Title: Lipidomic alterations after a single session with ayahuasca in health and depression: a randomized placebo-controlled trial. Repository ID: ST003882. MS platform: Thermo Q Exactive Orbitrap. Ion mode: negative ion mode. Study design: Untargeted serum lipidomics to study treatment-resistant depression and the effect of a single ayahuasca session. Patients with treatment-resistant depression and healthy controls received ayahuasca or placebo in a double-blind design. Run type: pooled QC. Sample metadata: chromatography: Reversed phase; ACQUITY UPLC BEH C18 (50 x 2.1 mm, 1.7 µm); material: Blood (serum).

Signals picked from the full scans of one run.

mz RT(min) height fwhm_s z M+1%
196.9943 9.93 1.4e5 13 - -
346.8788 9.93 1.2e5 9 - -
213.0155 9.93 1.2e5 25 - -
621.2999 9.94 2.7e5 19 - -
285.2073 9.94 1.2e5 7 - -
419.2291 9.94 1.2e5 6 - -
209.0672 9.94 9.7e4 10 - -
355.9776 9.94 9.6e4 4 - -
235.9537 9.96 2.6e5 38 - -
428.9155 9.96 1.5e5 20 - -
217.1079 9.96 1.4e5 9 - -
558.3024 9.96 1.3e5 10 - -
168.0302 9.96 1.3e5 24 - -
209.0044 9.96 1.0e5 13 - -
403.1970 9.97 1.7e5 7 - -
328.9590 9.97 1.6e5 27 - -
478.9335 9.97 1.1e5 7 - -
653.5836 9.98 2.5e5 9 - -
375.1664 9.98 1.7e5 34 - -
157.0506 9.98 1.6e5 48 - -
178.1238 9.98 1.5e5 17 - -
197.9632 9.98 1.4e5 20 - -
693.2473 9.98 1.3e5 4 - -
393.2679 9.98 1.1e5 7 - -
465.0394 9.98 1.1e5 7 - -
467.2863 9.99 2.0e5 20 - -
688.3114 9.99 1.3e5 7 - -
923.5829 9.99 1.2e5 5 - -
173.0819 10.01 1.5e5 5 - -
826.5608 10.02 1.5e5 15 - -
270.2523 10.02 1.4e5 20 - -
389.2185 10.02 1.1e5 6 - -
141.0226 10.03 2.7e5 27 - -
866.5913 10.03 2.1e5 24 - -
280.9742 10.03 1.7e5 7 - -
584.3837 10.03 1.6e5 10 - -
178.0954 10.03 1.5e5 18 - -
433.2083 10.03 1.2e5 7 - -
777.6159 10.04 1.5e5 9 - -
259.1189 10.04 1.3e5 23 - -
301.9808 10.04 1.2e5 9 - -
268.9016 10.04 1.1e5 5 - -
779.5909 10.05 1.6e5 12 - -
843.5867 10.05 1.5e5 9 - -
301.1295 10.05 1.2e5 5 - -
202.9970 10.06 1.8e5 59 - -
113.0609 10.06 1.5e5 43 - -
126.9050 10.06 1.3e5 15 - -
252.9789 10.06 1.2e5 4 - -
538.3062 10.06 1.2e5 4 - -
242.1762 10.08 1.8e5 51 - -
867.5954 10.08 1.6e5 11 - -
276.9430 10.08 1.4e5 22 - -
275.0265 10.08 1.2e5 16 - -
393.2672 10.08 1.1e5 4 - -
327.2543 10.10 1.8e5 24 - -
112.9823 10.10 1.5e5 10 - -
461.2401 10.10 1.4e5 21 - -
561.3260 10.11 3.6e5 23 - -
211.1340 10.11 2.2e5 12 - -
377.0038 10.11 2.2e5 28 - -
345.1557 10.11 2.2e5 54 - -
199.1341 10.11 1.9e5 22 - -
619.5672 10.11 1.8e5 21 - -
375.2026 10.11 1.6e5 5 - -
359.2077 10.11 1.4e5 26 - -
243.1603 10.11 1.4e5 44 - -
300.0809 10.13 2.6e5 50 - -
437.0255 10.13 2.0e5 5 - -
375.1661 10.13 1.6e5 6 - -
829.2845 10.13 1.6e5 10 - -
174.9925 10.13 1.1e5 6 - -
380.0328 10.14 4.2e5 86 - -
641.2622 10.14 3.2e5 8 - -
241.1446 10.14 2.3e5 20 - -
805.2607 10.14 2.1e5 6 - -
369.3011 10.14 2.0e5 14 - -
538.3064 10.14 1.9e5 6 - -
531.2846 10.14 1.8e5 11 - -
698.3289 10.14 1.6e5 6 - -
371.1706 10.14 1.6e5 8 - -
224.0234 10.14 1.6e5 14 - -
646.3300 10.14 1.5e5 5 - -
403.2334 10.14 1.4e5 7 - -
343.1762 10.14 1.4e5 7 - -
509.3161 10.14 1.4e5 13 - -
285.1343 10.14 1.3e5 8 - -
201.0306 10.14 1.2e5 8 - -
213.0257 10.15 3.5e5 96 - -
217.1081 10.15 2.1e5 6 - -
257.1032 10.15 1.8e5 7 - -
141.0124 10.15 1.8e5 6 - -
403.1974 10.15 1.7e5 6 - -
766.2883 10.16 3.7e5 37 1 68
290.8839 10.16 1.6e5 4 - -
126.9872 10.16 1.3e5 9 - -
447.3337 10.18 3.9e5 20 - -
671.2959 10.18 3.6e5 16 - -
389.0767 10.18 3.3e5 57 - -
537.3131 10.18 3.0e5 5 - -
854.5926 10.18 2.9e5 8 - -
804.2625 10.18 2.6e5 17 - -
621.5825 10.18 2.5e5 17 - -
200.9452 10.18 2.5e5 14 - -
354.0137 10.18 2.4e5 17 - -
486.3102 10.18 2.2e5 11 - -
431.2287 10.18 2.1e5 40 - -
300.2626 10.18 2.0e5 7 - -
357.1921 10.18 1.9e5 14 - -
239.1288 10.18 1.7e5 47 - -
879.2795 10.19 1.6e5 9 - -
124.8489 10.19 1.2e5 6 - -
355.0108 10.20 3.8e5 57 - -
401.2183 10.20 2.6e5 22 - -
194.9887 10.20 1.8e5 8 - -
361.1870 10.20 1.8e5 23 - -
299.1864 10.20 1.7e5 6 - -
285.2710 10.20 1.7e5 9 - -
389.2185 10.20 1.3e5 6 - -
259.1553 10.21 2.3e5 13 - -
350.9480 10.21 2.0e5 9 - -
471.2820 10.21 1.7e5 9 - -
221.0665 10.21 1.3e5 6 - -
141.0112 10.22 3.0e5 14 - -
228.2050 10.22 2.2e5 19 - -
276.9316 10.22 2.1e5 27 - -
415.2339 10.22 2.1e5 16 - -
501.4169 10.22 1.8e5 4 - -
359.0842 10.22 1.6e5 6 - -
313.9312 10.23 2.1e5 5 - -
328.8847 10.23 1.7e5 9 - -
144.1110 10.25 2.4e5 15 - -
228.0455 10.25 2.3e5 12 - -
345.1557 10.25 2.1e5 4 - -
825.3080 10.25 1.9e5 8 - -
275.1500 10.25 1.3e5 5 - -
301.1658 10.26 1.8e5 19 - -
227.1654 10.26 1.7e5 72 - -
306.0266 10.26 1.5e5 4 - -
298.1565 10.27 1.9e5 39 - -
343.1765 10.27 1.5e5 7 - -
684.5977 10.28 2.5e5 30 - -
315.1451 10.28 2.3e5 23 - -
667.3155 10.28 1.8e5 7 - -
423.4211 10.30 3.9e5 22 - -
409.4053 10.30 3.0e5 34 - -
319.0339 10.30 2.6e5 11 - -
437.2766 10.30 2.4e5 10 - -
420.9165 10.30 1.7e5 7 - -
922.5798 10.31 3.3e5 17 - -
257.1397 10.31 2.4e5 25 - -
547.2615 10.31 2.3e5 17 - -
275.0264 10.31 2.2e5 12 - -
619.3503 10.31 2.1e5 9 - -
168.0197 10.31 2.1e5 12 - -
113.0609 10.31 2.0e5 7 - -
141.0533 10.31 1.7e5 7 - -
630.3423 10.32 2.9e5 17 - -
287.0447 10.32 2.8e5 36 - -
465.3354 10.32 2.6e5 9 - -
257.1033 10.32 2.2e5 17 - -
339.3268 10.32 2.1e5 5 - -
217.0876 10.32 2.1e5 40 - -
174.9925 10.32 1.8e5 7 - -
521.2768 10.32 1.8e5 6 - -
526.3316 10.33 3.9e5 10 - -
141.0127 10.33 3.1e5 8 - -
449.0981 10.33 2.4e5 28 - -
354.9084 10.33 1.5e5 7 - -
217.0139 10.34 4.3e5 7 - -
397.9314 10.34 2.0e5 8 - -
431.0300 10.34 1.7e5 28 - -
819.3129 10.36 3.5e5 19 - -
442.9799 10.36 3.2e5 21 - -
537.3813 10.36 3.1e5 15 - -
331.1400 10.36 2.8e5 19 - -
359.1713 10.36 2.4e5 29 - -
416.9757 10.36 2.3e5 15 - -
389.1818 10.36 2.3e5 17 - -
418.9548 10.36 2.3e5 19 - -
465.2636 10.36 2.3e5 8 - -
483.0014 10.36 1.9e5 10 - -
524.9831 10.36 1.9e5 6 - -
192.1395 10.36 1.8e5 34 - -
550.8400 10.37 3.6e5 30 - -
534.8209 10.37 2.7e5 12 - -
135.0453 10.37 1.6e5 8 - -
312.8991 10.38 2.9e5 42 - -
271.1190 10.38 2.2e5 33 - -
464.0159 10.38 2.0e5 10 - -
256.9461 10.39 3.7e5 43 - -
287.9116 10.39 2.3e5 9 - -
973.7849 10.40 2.9e5 5 - -
224.0234 10.40 2.8e5 12 - -
199.0977 10.40 2.7e5 31 - -
457.9990 10.40 2.7e5 13 - -
478.9854 10.40 2.5e5 17 - -
183.0330 10.40 2.4e5 22 - -
269.0133 10.40 2.2e5 4 - -
229.1081 10.40 2.1e5 7 - -
291.0077 10.42 4.1e5 34 - -
216.9945 10.42 3.9e5 11 - -
459.3278 10.42 3.3e5 8 - -
338.9138 10.42 2.8e5 25 - -
157.0506 10.42 2.6e5 15 - -
661.6144 10.42 2.2e5 11 - -
255.9605 10.42 2.0e5 4 - -
413.8956 10.42 1.9e5 6 - -
196.9944 10.43 4.2e5 50 - -
316.9246 10.43 3.2e5 32 - -
369.3015 10.43 2.7e5 6 - -
311.2958 10.43 2.0e5 6 - -
445.2581 10.44 4.0e5 33 - -
156.9441 10.44 3.3e5 38 - -
572.8229 10.44 2.3e5 14 - -
465.3518 10.44 2.2e5 7 - -
402.9981 10.44 2.1e5 5 - -
285.0264 10.45 3.8e5 25 - -
616.2714 10.45 3.3e5 23 - -
744.2960 10.45 2.5e5 23 - -
366.2706 10.45 2.3e5 6 - -
869.6108 10.46 3.5e5 32 - -
245.1031 10.46 2.8e5 8 - -
617.2674 10.46 2.7e5 11 - -
209.9342 10.46 2.7e5 11 - -
465.4313 10.46 2.6e5 27 - -
252.9788 10.46 2.5e5 10 - -
767.2859 10.46 2.5e5 12 - -
283.1917 10.46 2.4e5 25 - -
173.0455 10.46 2.2e5 13 - -
465.0396 10.46 1.8e5 19 - -
496.8905 10.48 3.6e5 42 - -
372.8864 10.48 2.9e5 44 - -
838.3270 10.48 2.7e5 4 - -
201.0769 10.48 2.6e5 9 - -
373.0107 10.48 2.4e5 8 - -
198.9757 10.48 2.4e5 7 - -
216.9177 10.48 2.4e5 29 - -
828.2825 10.48 2.4e5 28 - -
377.0042 10.48 2.3e5 4 - -
697.3274 10.49 4.0e5 28 - -
336.9520 10.49 3.2e5 39 - -
468.8371 10.49 2.7e5 5 - -
695.6311 10.49 2.2e5 6 - -
371.1706 10.49 2.2e5 7 - -
712.3076 10.49 1.8e5 9 - -
306.0267 10.50 3.0e5 45 - -
300.2627 10.50 2.8e5 15 - -
178.1238 10.50 2.2e5 8 - -
469.3115 10.50 2.2e5 32 - -
663.6296 10.51 3.3e5 16 - -
302.9992 10.51 3.2e5 59 - -
769.3170 10.51 2.6e5 30 - -
332.8844 10.51 2.6e5 5 - -
677.2915 10.51 2.3e5 7 - -
330.9473 10.51 2.3e5 27 - -
469.0292 10.51 2.2e5 10 - -
544.2312 10.51 2.2e5 4 - -
362.9819 10.51 2.2e5 6 - -
374.8838 10.51 1.6e5 5 - -
156.0014 10.52 3.5e5 52 - -
621.2078 10.52 3.5e5 31 - -
350.8503 10.52 3.2e5 40 - -
491.2455 10.52 3.0e5 13 - -
401.9998 10.52 2.9e5 9 - -
264.1607 10.52 2.6e5 53 - -
371.8683 10.52 1.8e5 7 - -
124.8477 10.52 1.7e5 7 - -
408.8700 10.54 3.9e5 31 - -
294.8886 10.54 3.7e5 32 - -
457.9992 10.54 3.4e5 44 - -
209.0044 10.54 3.2e5 42 - -
711.3426 10.54 3.1e5 16 - -
547.2620 10.54 2.3e5 4 - -
603.3246 10.54 2.1e5 5 - -
449.0985 10.54 2.0e5 4 - -
778.6189 10.54 1.9e5 7 - -
478.9851 10.55 3.3e5 23 - -
314.9157 10.55 3.2e5 32 - -
268.9016 10.55 2.9e5 28 - -
597.2177 10.55 2.7e5 17 - -
727.2820 10.55 2.3e5 16 - -
494.8282 10.55 2.2e5 8 - -
629.3007 10.55 2.2e5 7 - -
437.2765 10.55 2.0e5 5 - -
382.9153 10.55 2.0e5 16 - -
269.0132 10.55 2.0e5 5 - -
314.8736 10.56 3.2e5 19 - -
733.5663 10.56 3.2e5 28 - -
619.3507 10.56 3.1e5 9 - -
465.3355 10.56 3.1e5 11 - -
464.0160 10.56 2.8e5 31 - -
300.9123 10.56 2.8e5 9 - -
534.8212 10.56 2.7e5 15 - -
387.2028 10.56 2.6e5 19 - -
101.0608 10.56 2.2e5 12 - -
801.3009 10.56 2.0e5 6 - -
203.9829 10.56 1.9e5 13 - -
292.8817 10.56 1.8e5 3 - -
285.2073 10.56 1.6e5 5 - -
396.9828 10.57 3.3e5 37 - -
512.8559 10.57 3.3e5 14 - -
459.3276 10.57 3.1e5 25 - -
314.9807 10.57 3.0e5 45 - -
275.0263 10.57 2.6e5 19 - -
320.9973 10.57 2.5e5 7 - -
283.1917 10.57 2.0e5 6 - -
621.4740 10.58 3.8e5 11 - -
561.4520 10.58 3.3e5 8 - -
435.8612 10.58 3.0e5 22 - -
820.5989 10.58 3.0e5 23 - -
186.1137 10.58 2.4e5 14 - -
331.1765 10.58 2.4e5 9 - -
376.8914 10.58 2.1e5 19 - -
253.2175 10.58 2.0e5 4 - -
375.8944 10.59 3.5e5 37 - -
661.5264 10.59 3.3e5 40 - -
563.2774 10.59 3.1e5 13 - -
431.2284 10.59 2.8e5 12 - -
254.9067 10.59 2.6e5 22 - -
437.0256 10.59 2.5e5 40 - -
402.9975 10.59 2.5e5 6 - -
557.3004 10.59 2.4e5 9 - -
354.9257 10.59 2.1e5 13 - -
630.3421 10.61 3.8e5 19 - -
350.9479 10.61 3.3e5 19 - -
556.8570 10.61 3.1e5 39 - -
500.9166 10.61 2.5e5 15 - -
407.2825 10.61 2.5e5 6 - -
304.9644 10.61 2.4e5 43 - -
224.0234 10.62 3.1e5 25 - -
709.3455 10.62 2.5e5 9 - -
172.1425 10.62 2.3e5 4 - -
371.2080 10.62 2.3e5 7 - -
456.9352 10.63 2.9e5 16 - -
365.0319 10.64 3.5e5 49 - -
328.9592 10.64 3.4e5 41 - -
375.2937 10.64 3.3e5 30 - -
242.1765 10.64 2.5e5 6 - -
391.3159 10.64 2.4e5 8 - -
289.1294 10.64 2.4e5 9 - -
602.3107 10.64 2.3e5 14 - -
545.4578 10.65 4.0e5 4 - -
418.9677 10.65 3.9e5 43 - -
252.9788 10.65 2.6e5 16 - -
183.1026 10.65 2.4e5 11 - -
689.3093 10.65 2.3e5 28 - -
397.9313 10.65 2.3e5 11 - -
333.1555 10.65 1.8e5 5 - -
472.9171 10.67 3.2e5 43 - -
608.4540 10.67 3.1e5 5 - -
203.0299 10.67 2.6e5 14 - -
876.3030 10.68 3.1e5 15 - -
339.3268 10.68 2.9e5 16 - -
328.8849 10.68 2.7e5 21 - -
235.9536 10.68 2.5e5 33 - -
375.1662 10.68 2.4e5 16 - -
635.6319 10.68 2.1e5 9 - -
650.7998 10.68 2.1e5 13 - -
484.3131 10.69 3.0e5 16 - -
343.1762 10.69 2.8e5 9 - -
209.9343 10.69 2.4e5 6 - -
433.2083 10.69 2.3e5 6 - -
688.3107 10.70 4.0e5 12 - -
428.9155 10.70 3.6e5 24 - -
216.0044 10.70 3.0e5 25 - -
334.9930 10.70 2.9e5 35 - -
178.1238 10.70 2.8e5 8 - -
769.3670 10.70 2.5e5 12 - -
317.1972 10.70 2.5e5 3 - -
761.7024 10.70 2.4e5 9 - -
711.3043 10.71 4.2e5 21 - -
396.8766 10.71 3.1e5 46 - -
897.3487 10.71 2.8e5 12 - -
703.6606 10.71 2.4e5 7 - -
211.1340 10.71 2.2e5 6 - -
415.8876 10.71 2.0e5 5 - -
353.9295 10.72 3.7e5 34 - -
334.9386 10.72 2.5e5 36 - -
572.8768 10.74 3.6e5 32 - -
416.9759 10.74 3.2e5 44 - -
140.9723 10.74 2.5e5 40 - -
412.9505 10.75 4.0e5 34 - -
311.2958 10.75 3.3e5 31 - -
612.3668 10.75 2.8e5 15 - -
440.9496 10.75 2.6e5 15 - -
314.8733 10.75 2.2e5 6 - -
569.3555 10.75 1.9e5 6 - -
705.6761 10.76 3.8e5 14 - -
900.5951 10.77 3.3e5 39 - -
749.7032 10.77 3.2e5 9 - -
301.0108 10.77 2.9e5 14 - -
287.1501 10.77 1.9e5 6 - -
280.9793 10.78 2.2e5 6 - -
255.1240 10.78 2.2e5 5 - -
492.9626 10.80 3.1e5 32 - -
290.8837 10.80 2.8e5 42 - -
183.0330 10.80 2.7e5 19 - -
216.9180 10.80 2.4e5 44 - -
227.1292 10.80 2.1e5 6 - -
